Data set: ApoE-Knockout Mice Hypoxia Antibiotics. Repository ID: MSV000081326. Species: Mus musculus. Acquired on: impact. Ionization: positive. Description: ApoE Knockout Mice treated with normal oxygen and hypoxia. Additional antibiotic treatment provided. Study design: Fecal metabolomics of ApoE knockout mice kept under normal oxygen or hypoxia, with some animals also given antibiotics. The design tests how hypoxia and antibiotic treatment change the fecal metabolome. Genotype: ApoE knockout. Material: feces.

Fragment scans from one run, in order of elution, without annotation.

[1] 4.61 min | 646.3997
         Ion m/z    INTENSITY (%)
=================================
        165.0904                3
        166.0914                2
        181.0106                5
        184.0732                5
        199.0204               13
        468.3542                4
        469.3648              100
        470.3680               40
        471.3690                8
        627.3843                4
        628.3879                2
        646.4044                5

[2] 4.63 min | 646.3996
         Ion m/z    INTENSITY (%)
=================================
        165.0898                3
        166.0963                4
        181.0104                2
        184.0741                5
        199.0218               13
        468.3501                3
        469.3642              100
        470.3684               30
        471.3677                7
        627.3837                2
        646.3975                7

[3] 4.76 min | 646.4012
         Ion m/z    INTENSITY (%)
=================================
        118.0666                5
        127.0837                8
        159.0862                7
        181.0131                8
        184.0724               27
        199.0216               20
        467.3131                6
        467.3931                6
        469.3633              100
        470.3686               41
        471.3623                8
        627.3868                7
        628.3909                7
        646.3994               11

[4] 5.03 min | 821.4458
         Ion m/z    INTENSITY (%)
=================================
        146.9802               12
        184.0704               47
        185.0775               13
        297.1241               22
        298.1265               11
        370.3400               10
        567.2328               10
        580.2303               32
        581.2379               46
        593.2347               10
        785.2870                9
        785.4269              100
        786.4286               30
        787.4336               19

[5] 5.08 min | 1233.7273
         Ion m/z    INTENSITY (%)
=================================
        126.0549               10
        138.0560                5
        144.0666                5
        168.0629               10
        184.0742                5
        186.0758               47
        187.0796                6
        204.0862               78
        205.0897                9
        366.1393              100
        367.1403               21
        544.4954                7
        545.5058                4
        782.5605                4

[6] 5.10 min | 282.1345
         Ion m/z    INTENSITY (%)
=================================
        200.0833               27
        201.0966               29
        202.0995               23
        207.0890               41
        208.0995               23
        214.0983               36
        215.1057               43
        221.1074               18
        222.1142              100
        223.1236               20
        229.1193               17
        231.1199               82
        243.1204               21
        252.1258               60

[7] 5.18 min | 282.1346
         Ion m/z    INTENSITY (%)
=================================
        200.0811               28
        206.0888               25
        207.0927               45
        208.0966               21
        209.1094               19
        214.0984               51
        215.1052               40
        216.1112               18
        222.1132              100
        223.1185               29
        229.1221               23
        231.1201               46
        243.1237               24
        252.1255               66

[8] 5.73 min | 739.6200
         Ion m/z    INTENSITY (%)
=================================
        126.0487               13
        146.9828               17
        165.0906               10
        171.1140                8
        184.0740               68
        185.0769               31
        186.0769               12
        204.0481                8
        233.0604               18
        308.0870               20
        337.2686               10
        339.2854              100
        340.2910               43
        423.3206                9

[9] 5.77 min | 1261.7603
         Ion m/z    INTENSITY (%)
=================================
        126.0542                9
        138.0537                5
        144.0642                8
        168.0641                7
        186.0758               35
        187.0798                5
        204.0861               79
        205.0880               10
        222.0983                3
        366.1390              100
        367.1428               18
        368.1435                4
        572.5236                7
        573.5284                6

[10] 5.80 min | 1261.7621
         Ion m/z    INTENSITY (%)
=================================
        126.0542                5
        138.0541                6
        144.0640                7
        168.0658                6
        186.0755               45
        187.0797                5
        204.0866               79
        205.0898                7
        366.1390              100
        367.1421               17
        368.1440                3
        554.5134                3
        572.5239                5
        573.5271                2

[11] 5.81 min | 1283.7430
         Ion m/z    INTENSITY (%)
=================================
        109.0183                4
        126.0568                3
        144.0414                3
        184.0703                4
        186.0749               12
        204.0869               16
        205.0915                5
        206.0945                4
        366.1380               45
        367.1415                7
        496.3430                3
        572.3156                4
        572.5257                3
       1283.7395              100

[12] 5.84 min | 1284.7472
         Ion m/z    INTENSITY (%)
=================================
        127.0353                5
        144.0626                7
        184.0645                5
        186.0757               17
        204.0865               23
        205.0916                6
        366.1399               37
        367.1425               21
        368.1436                9
        388.1212                5
        554.5201                6
        572.5317                7
        918.6124                7
       1284.7491              100
